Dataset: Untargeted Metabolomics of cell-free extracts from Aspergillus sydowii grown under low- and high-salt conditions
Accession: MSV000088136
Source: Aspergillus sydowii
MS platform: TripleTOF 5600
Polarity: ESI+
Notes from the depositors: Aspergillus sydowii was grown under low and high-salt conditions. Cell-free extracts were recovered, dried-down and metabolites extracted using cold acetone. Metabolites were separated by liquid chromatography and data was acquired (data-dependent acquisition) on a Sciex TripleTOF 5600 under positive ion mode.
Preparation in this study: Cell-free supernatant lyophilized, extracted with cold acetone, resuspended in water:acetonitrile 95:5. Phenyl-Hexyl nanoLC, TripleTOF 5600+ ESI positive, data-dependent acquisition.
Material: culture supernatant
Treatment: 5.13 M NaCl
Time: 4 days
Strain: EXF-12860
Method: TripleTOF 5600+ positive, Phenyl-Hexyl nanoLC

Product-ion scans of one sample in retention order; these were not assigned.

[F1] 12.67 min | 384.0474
123.114   33,
143.094   42,
145.046   19,
169.965   68,
184.135   27,
187.976   24,
193.135   18,
199.974   26,
202.109   100,
203.110   20,
217.985   26,
227.134   23,
233.996   54,
245.139   19,
248.014   19,
250.152   23,
260.013   50,
263.994   55,
284.180   25,
284.685   29,
285.185   31,
338.035   25

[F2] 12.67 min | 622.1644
186.966   11,
187.983   19,
199.980   27,
218.000   24,
233.985   25,
234.002   42,
260.013   33,
278.007   36,
278.024   75,
290.029   14,
296.016   30,
304.012   26,
304.031   66,
308.017   12,
308.046   67,
338.041   100,
339.048   20,
340.060   60,
398.076   41,
424.080   67,
424.107   11,
526.122   25

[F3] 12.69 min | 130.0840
61.030   29,
89.060   100,
130.085   3

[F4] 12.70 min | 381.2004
120.079   9,
123.114   5,
132.079   4,
144.082   3,
162.088   11,
186.091   13,
188.126   13,
202.104   10,
222.110   84,
279.165   12,
284.183   8,
284.687   3,
285.183   3,
299.178   17,
303.165   5,
321.191   5,
324.210   3,
345.182   35,
345.253   6,
363.187   19,
363.216   9,
381.203   100

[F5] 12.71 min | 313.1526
91.053   5,
120.080   100,
123.116   4,
145.045   2,
166.084   26,
193.139   3,
202.109   10,
225.060   3,
245.149   4,
246.138   3,
267.134   6,
267.152   8,
284.187   2,
295.158   2,
313.151   83

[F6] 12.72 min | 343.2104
81.067   14,
99.046   15,
123.117   68,
143.095   32,
189.073   15,
190.127   19,
202.106   88,
203.112   20,
206.095   19,
216.121   50,
217.127   25,
227.132   16,
227.157   16,
246.133   100,
250.151   34,
250.164   16,
265.168   25,
271.842   40,
272.152   24,
281.055   15,
324.216   25,
343.214   59

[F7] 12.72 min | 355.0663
73.050   2,
133.079   2,
202.107   7,
211.122   2,
211.143   2,
235.031   3,
239.145   2,
267.000   43,
268.074   4,
277.055   2,
281.049   8,
284.693   3,
285.014   3,
295.090   2,
308.996   1,
309.116   3,
309.183   2,
311.214   1,
314.068   9,
337.169   2,
337.183   7,
355.068   100

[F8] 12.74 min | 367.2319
123.117   20,
143.094   24,
145.048   15,
162.070   6,
184.135   15,
202.107   100,
203.110   10,
216.121   24,
227.138   8,
243.147   20,
245.148   12,
250.152   13,
256.832   6,
279.116   63,
284.185   20,
284.849   5,
285.185   15,
297.126   16,
324.221   10,
349.144   8,
351.224   10,
355.888   5

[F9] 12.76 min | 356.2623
73.064   3,
89.062   5,
117.093   7,
133.083   11,
161.117   6,
177.109   5,
177.118   3,
210.017   5,
215.114   7,
223.156   3,
253.022   4,
266.997   3,
267.050   12,
267.178   2,
269.050   3,
283.069   4,
310.096   3,
311.062   8,
311.076   9,
311.204   100,
315.071   4,
356.263   96

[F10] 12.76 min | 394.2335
86.096   4,
114.090   7,
123.116   3,
142.085   34,
202.102   4,
233.162   17,
247.162   19,
261.158   100,
295.095   4,
302.191   3,
312.076   3,
348.132   4,
353.060   9,
353.087   9,
353.136   4,
394.229   2

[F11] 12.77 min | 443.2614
211.141   14,
211.156   3,
233.102   8,
233.124   100,
309.103   2,
338.199   16

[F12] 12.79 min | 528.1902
167.134   10,
243.967   37,
243.999   14,
256.978   13,
271.049   15,
272.056   51,
300.028   44,
301.032   46,
318.058   43,
318.081   18,
343.033   12,
370.099   48,
384.128   29,
411.093   10,
412.091   26,
412.112   12,
454.102   41,
467.108   100,
482.208   74,
482.239   21,
500.221   19,
510.160   93

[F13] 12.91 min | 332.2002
81.070   13,
123.115   40,
143.095   31,
144.097   9,
145.047   15,
159.064   10,
184.131   14,
190.125   9,
202.107   100,
203.110   13,
206.130   14,
216.115   11,
216.128   13,
227.140   10,
228.136   14,
243.149   12,
245.146   24,
260.114   58,
272.147   13,
302.195   9,
314.214   9,
332.201   60

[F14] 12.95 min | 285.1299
69.036   7,
121.060   8,
123.115   10,
129.054   18,
143.093   6,
147.067   10,
165.076   14,
179.126   3,
202.109   18,
214.142   3,
216.119   5,
216.132   4,
223.095   4,
243.141   3,
245.127   8,
249.097   6,
250.152   6,
250.163   8,
256.159   5,
267.110   100,
274.161   10,
285.130   11

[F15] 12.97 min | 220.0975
71.047   6,
104.052   20,
120.085   3,
126.100   3,
133.027   3,
133.034   22,
143.992   3,
144.952   3,
150.057   100,
156.108   10,
156.122   3,
172.096   53,
174.066   6,
174.095   31,
192.084   4,
202.024   15,
202.083   12,
202.102   4,
202.122   9,
204.149   14,
205.157   89,
220.100   78

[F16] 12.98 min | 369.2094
87.044   100,
89.064   12,
133.078   13,
133.092   7,
143.090   9,
177.094   6,
177.113   6,
195.119   7,
202.106   20,
202.125   4,
216.128   15,
234.184   2,
240.008   2,
305.057   19,
323.167   3,
369.206   22

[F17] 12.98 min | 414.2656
87.044   45,
133.067   39,
133.091   29,
143.099   17,
193.141   39,
202.105   84,
216.121   37,
238.186   17,
245.136   22,
264.005   27,
274.130   19,
284.169   19,
302.194   44,
314.139   20,
314.160   50,
317.876   28,
317.885   25,
324.208   41,
334.725   64,
369.194   16,
369.213   100,
369.242   27

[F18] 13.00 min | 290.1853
58.070   7,
81.070   4,
123.114   3,
145.041   11,
145.057   11,
162.078   24,
202.100   13,
202.109   36,
243.143   18,
245.130   100,
290.188   24

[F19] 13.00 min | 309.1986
81.072   15,
85.066   10,
123.117   48,
124.119   12,
143.094   39,
145.051   24,
162.076   9,
184.131   12,
190.125   8,
202.107   100,
203.111   23,
216.122   46,
217.121   7,
221.154   19,
227.136   13,
228.114   7,
243.147   8,
245.148   27,
250.157   17,
251.157   9,
284.191   16,
285.184   11

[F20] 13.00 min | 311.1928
102.090   29,
123.116   72,
124.120   24,
143.096   21,
145.047   40,
162.070   26,
193.135   42,
202.108   100,
204.116   28,
207.026   30,
216.126   39,
221.081   45,
223.059   26,
223.825   26,
243.145   27,
245.151   37,
284.187   31,
293.135   27,
293.697   20,
294.170   23,
302.191   63,
302.212   22

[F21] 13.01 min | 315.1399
69.035   6,
105.074   7,
123.115   4,
123.123   5,
129.056   12,
133.064   100,
143.096   8,
147.065   8,
151.072   4,
156.140   6,
165.076   11,
193.138   6,
199.087   9,
202.108   18,
207.033   10,
223.057   13,
227.139   5,
279.123   19,
284.194   10,
297.120   15,
297.136   11,
303.210   6

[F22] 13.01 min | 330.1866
100.075   27,
123.108   18,
123.115   18,
143.096   19,
144.056   6,
158.983   13,
198.146   100,
198.158   58,
202.106   58,
210.931   23,
237.918   41,
237.963   8,
241.991   25,
266.148   17,
284.021   45,
284.087   72,
284.110   28,
294.159   27

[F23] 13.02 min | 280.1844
81.069   9,
123.118   20,
143.093   10,
145.050   11,
146.976   8,
149.021   99,
150.027   100,
156.101   9,
158.972   35,
160.989   21,
188.011   30,
188.982   77,
190.029   9,
202.110   22,
206.088   19,
216.122   10,
218.998   15,
234.018   72,
234.051   16,
243.148   23,
262.109   10,
280.185   9

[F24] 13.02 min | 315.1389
123.115   12,
126.052   3,
133.064   100,
143.096   9,
144.104   4,
145.043   3,
151.080   6,
165.068   9,
181.077   3,
185.125   4,
202.110   32,
223.054   4,
223.066   8,
227.151   5,
228.139   4,
243.157   4,
269.121   16,
279.130   8,
281.054   3,
284.185   3,
297.132   37,
302.186   4

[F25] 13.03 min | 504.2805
123.119   2,
133.085   1,
159.068   1,
176.090   4,
189.073   6,
216.122   39,
218.946   1,
223.101   1,
242.137   1,
250.128   2,
290.157   26,
298.203   1,
334.723   1,
372.231   4,
486.258   1,
504.280   100

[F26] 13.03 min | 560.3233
87.044   7,
89.058   8,
111.046   3,
133.084   12,
155.073   3,
177.107   9,
195.121   6,
199.094   6,
219.134   3,
239.158   6,
243.115   6,
283.183   3,
287.143   3,
303.174   3,
305.147   12,
323.165   3,
367.192   6,
393.217   3,
437.246   5,
455.241   4,
499.264   5,
543.297   100

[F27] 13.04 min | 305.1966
81.075   12,
123.118   54,
143.096   44,
145.047   33,
156.103   8,
184.131   21,
189.120   9,
190.127   12,
202.107   100,
203.107   27,
216.122   61,
217.125   8,
227.135   10,
228.140   9,
243.154   8,
245.146   14,
250.162   25,
263.162   15,
284.182   18,
284.196   24,
285.189   16,
287.156   9

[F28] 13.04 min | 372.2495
73.048   6,
74.049   2,
123.116   4,
143.094   6,
159.064   3,
165.106   3,
193.137   16,
202.108   4,
215.115   5,
216.121   7,
227.136   2,
245.149   5,
265.159   12,
267.000   17,
267.998   44,
272.167   3,
282.049   4,
322.174   10,
345.228   3,
346.146   5,
355.235   3,
356.069   100

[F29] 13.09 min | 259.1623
72.083   13,
86.097   55,
100.077   20,
114.094   6,
118.089   11,
129.053   11,
132.100   100,
143.102   12,
153.124   7,
171.133   11,
185.113   8,
189.125   79,
197.051   6,
201.207   8,
213.036   25,
213.060   10,
213.147   6,
213.168   19,
223.095   6,
231.138   9,
231.171   28,
241.159   14

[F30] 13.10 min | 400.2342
123.117   2,
133.086   5,
145.047   2,
161.114   2,
177.112   3,
202.105   12,
203.121   3,
216.124   2,
243.152   4,
245.141   3,
285.171   3,
293.175   6,
298.159   3,
302.158   4,
302.196   4,
324.198   2,
324.218   2,
355.229   23,
355.247   5,
382.162   5,
382.206   5,
400.232   100

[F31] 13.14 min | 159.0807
71.085   1,
75.028   10,
95.085   14,
98.959   1,
114.981   6,
126.964   5,
141.089   24,
159.083   100

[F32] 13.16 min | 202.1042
86.097   9,
114.956   3,
128.946   4,
132.951   3,
143.957   9,
143.998   6,
145.048   5,
155.972   4,
156.047   3,
156.101   88,
156.138   2,
156.982   7,
160.973   9,
183.972   6,
184.087   10,
184.123   3,
202.106   100

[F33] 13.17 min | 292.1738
123.116   3,
136.060   11,
158.972   10,
160.943   2,
160.990   6,
175.975   3,
188.012   5,
188.985   12,
189.990   2,
190.030   2,
202.104   3,
202.118   2,
204.006   2,
216.112   2,
218.996   2,
234.016   10,
234.054   4,
239.129   4,
246.142   2,
274.109   3,
274.150   2,
292.175   100

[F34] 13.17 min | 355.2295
73.051   7,
73.066   50,
87.047   7,
89.060   80,
91.073   4,
117.090   78,
133.084   100,
161.114   39,
177.110   36,
179.131   5,
202.107   12,
221.126   3,
221.136   10,
265.187   4,
266.989   30,
281.042   22,
297.098   10,
314.092   10,
337.195   9

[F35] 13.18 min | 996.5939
123.121   1,
159.065   1,
166.155   3,
216.122   29,
242.141   1,
285.184   5,
298.200   14,
367.249   1,
367.257   2,
416.263   1,
485.275   1,
499.302   19,
568.360   3,
581.379   27,
582.378   3,
650.448   2,
699.443   2,
782.442   5,
782.487   24,
864.524   1,
864.575   3,
996.601   100

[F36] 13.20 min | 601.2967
89.057   85,
89.066   30,
99.042   36,
103.041   73,
131.068   33,
133.087   99,
155.070   36,
173.087   42,
175.100   57,
177.111   100,
191.089   59,
202.116   31,
213.155   57,
213.168   31,
305.177   38,
323.165   39,
363.175   89,
371.183   28,
389.112   28,
389.179   28,
393.208   28,
467.257   46

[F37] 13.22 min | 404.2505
123.118   22,
143.094   27,
202.098   21,
202.108   40,
216.125   41,
250.155   34,
256.015   42,
270.028   28,
282.062   20,
284.182   45,
284.851   24,
285.097   36,
291.197   19,
312.108   49,
313.083   55,
317.084   26,
355.895   100,
356.225   45,
358.117   63,
383.908   39,
384.733   28,
404.251   42

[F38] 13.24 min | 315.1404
87.049   3,
111.046   2,
129.051   6,
133.064   100,
145.050   2,
147.063   5,
151.073   5,
165.076   5,
202.098   5,
227.145   2,
249.115   3,
279.122   3,
279.137   3,
285.184   4,
297.105   4,
297.135   13

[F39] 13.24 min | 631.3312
87.044   23,
89.061   49,
99.044   20,
111.049   13,
133.087   100,
155.067   46,
173.081   25,
175.095   15,
177.108   32,
177.119   16,
195.121   14,
199.098   18,
239.151   20,
243.121   25,
261.132   18,
287.153   23,
305.151   26,
331.178   14,
347.160   12,
375.201   12,
587.318   15,
631.335   14

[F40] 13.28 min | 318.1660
62.999   4,
89.058   5,
107.028   11,
132.099   4,
133.084   16,
142.077   8,
151.052   22,
177.102   5,
195.077   18,
202.107   3,
213.087   4,
257.112   5,
300.158   3,
301.141   100,
318.162   30

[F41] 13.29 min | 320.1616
67.057   3,
89.060   8,
109.024   9,
123.114   3,
133.085   36,
143.093   7,
153.051   18,
169.094   3,
171.130   4,
186.987   8,
197.078   27,
202.103   18,
216.127   3,
232.030   3,
244.042   3,
284.186   7,
285.136   3,
302.191   4,
303.106   4,
303.133   100,
303.161   4

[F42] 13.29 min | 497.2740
101.043   7,
103.025   25,
111.048   5,
129.055   31,
130.061   11,
145.066   12,
147.046   100,
147.066   22,
165.068   24,
177.052   13,
191.068   24,
202.100   10,
213.158   22,
227.141   7,
239.137   15,
245.148   4,
284.138   27,
285.019   17,
285.140   37,
285.156   37,
451.146   16,
479.256   11

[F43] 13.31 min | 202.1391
86.096   4,
121.101   4,
138.128   3,
139.111   7,
149.093   5,
156.048   3,
156.103   42,
156.137   6,
160.969   4,
166.120   23,
167.111   2,
184.100   3,
184.133   100,
185.117   4,
202.143   13

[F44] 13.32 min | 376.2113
86.096   34,
142.122   14,
143.093   46,
145.042   21,
184.134   23,
190.127   28,
202.103   67,
202.114   39,
203.050   17,
235.105   100,
245.147   38,
246.117   14,
250.158   38,
263.102   70,
270.010   14,
276.104   15,
304.838   15,
305.184   15,
346.149   22,
350.207   33,
358.064   28,
358.153   17

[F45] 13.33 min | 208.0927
133.067   4,
134.096   42,
161.961   6,
162.090   100,
173.097   4,
180.102   35,
190.088   37,
190.165   6

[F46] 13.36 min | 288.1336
81.072   10,
123.116   22,
125.070   13,
145.049   10,
153.065   8,
156.098   37,
162.078   10,
165.895   12,
195.075   80,
195.947   26,
202.107   40,
209.934   9,
228.052   6,
228.116   6,
241.988   17,
242.169   6,
243.144   13,
245.154   13,
246.115   6,
270.110   8,
284.185   9,
288.135   100

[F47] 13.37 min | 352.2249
97.060   2,
120.086   2,
123.114   2,
159.094   7,
170.062   3,
173.112   2,
175.123   6,
177.136   3,
193.133   4,
202.098   3,
203.108   2,
220.118   3,
227.144   2,
334.211   92,
335.135   17,
346.155   2,
352.221   100

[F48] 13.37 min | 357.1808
123.116   12,
143.094   26,
145.049   2,
156.102   3,
159.065   13,
176.091   3,
184.133   6,
202.106   27,
216.122   72,
227.136   2,
242.138   3,
245.149   5,
250.154   100,
263.161   5,
291.194   4,
298.200   2,
324.214   9,
341.242   6

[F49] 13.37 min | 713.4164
123.114   1,
159.063   2,
166.160   1,
202.110   1,
216.120   33,
242.146   1,
285.185   3,
298.201   22,
367.257   1,
459.269   1,
459.286   1,
499.299   25,
525.295   1,
581.351   1,
581.377   2,
713.418   100

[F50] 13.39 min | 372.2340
73.048   1,
101.060   2,
118.086   1,
123.117   3,
158.117   34,
184.129   1,
240.197   1,
255.156   1,
266.998   4,
267.995   14,
269.977   1,
282.045   1,
355.076   1,
356.069   22,
372.238   100

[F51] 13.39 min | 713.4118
123.116   2,
159.064   1,
166.157   2,
202.109   1,
216.122   27,
242.138   1,
285.179   2,
298.201   25,
324.214   1,
367.256   1,
416.227   1,
459.266   1,
499.299   26,
525.302   1,
538.326   1,
581.378   2,
713.420   100

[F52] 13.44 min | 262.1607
124.123   15,
130.981   15,
145.963   22,
157.971   21,
157.994   42,
158.965   55,
202.099   14,
204.004   43,
204.029   43,
204.047   24,
236.834   21,
244.055   5,
244.068   21,
244.108   26,
245.127   100

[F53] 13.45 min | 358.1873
123.116   18,
124.120   8,
143.092   28,
144.101   11,
159.068   14,
202.107   39,
203.109   16,
216.121   40,
217.131   32,
218.125   17,
227.129   8,
245.142   15,
250.154   26,
251.157   100,
283.073   7,
299.056   8,
305.154   10,
317.011   7,
317.048   7,
324.218   12,
340.051   9,
349.685   7

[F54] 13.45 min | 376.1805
86.098   56,
123.116   9,
142.092   10,
143.089   9,
145.046   9,
173.128   9,
202.101   31,
235.106   100,
243.150   14,
250.155   49,
263.088   19,
263.103   15,
269.990   10,
284.077   35,
285.188   7,
317.061   9,
324.211   13,
330.060   16,
330.088   31,
335.023   13,
359.055   15,
360.075   15

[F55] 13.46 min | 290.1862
128.112   5,
158.114   7,
184.130   6,
188.125   72,
188.150   8,
188.166   22,
230.170   14,
230.186   7,
245.129   100,
254.170   16

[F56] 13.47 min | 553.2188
245.124   1,
289.086   1,
309.098   23,
309.185   1,
327.111   1,
353.192   1,
371.094   2,
462.174   1,
462.194   1,
533.185   1,
533.218   4,
535.204   11,
553.215   100

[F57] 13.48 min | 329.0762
89.061   3,
133.083   4,
144.078   3,
170.152   3,
184.133   3,
188.099   2,
202.111   5,
203.080   3,
221.135   2,
245.138   2,
256.115   3,
271.261   4,
283.073   100,
293.197   3,
301.087   6,
311.139   6,
329.079   46

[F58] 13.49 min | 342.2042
84.082   12,
123.115   33,
143.094   32,
145.049   23,
159.068   13,
177.114   9,
190.127   12,
202.107   100,
216.121   68,
227.135   26,
228.122   9,
243.171   12,
250.157   24,
284.187   12,
285.179   15,
302.198   18,
304.836   12,
315.161   23,
324.229   10,
325.207   12,
325.224   34,
342.206   18

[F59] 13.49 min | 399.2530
73.065   44,
81.069   5,
89.061   71,
117.091   90,
133.084   100,
143.095   3,
161.114   58,
177.111   57,
202.103   45,
205.136   4,
216.123   11,
221.137   11,
245.143   16,
261.022   16,
311.206   22,
340.050   42,
353.091   33,
381.119   86,
399.250   68

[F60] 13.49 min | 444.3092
73.069   4,
89.055   4,
117.090   9,
133.085   20,
169.105   6,
169.965   4,
177.100   4,
177.113   7,
197.101   6,
202.108   4,
214.130   18,
216.123   3,
265.179   4,
294.086   3,
345.039   22,
355.227   3,
399.230   4,
399.248   21,
399.270   31,
427.148   13,
427.172   8,
444.306   100

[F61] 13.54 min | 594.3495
103.020   6,
130.064   10,
145.069   19,
147.046   100,
189.094   19,
191.072   54,
233.115   4,
235.100   24,
245.129   5,
267.003   2,
277.146   4,
279.124   11,
282.045   3,
323.148   4,
350.147   17,
355.071   8,
356.072   11,
356.088   3,
367.227   2,
499.265   4,
541.303   32,
576.218   3

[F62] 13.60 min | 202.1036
69.068   3,
86.098   8,
86.106   2,
88.037   3,
156.101   100,
184.094   10,
202.107   19

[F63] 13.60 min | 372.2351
73.048   2,
123.118   3,
159.065   5,
172.128   2,
176.089   2,
197.153   2,
216.121   45,
242.139   2,
267.000   5,
267.999   12,
298.195   1,
356.069   35,
372.238   100
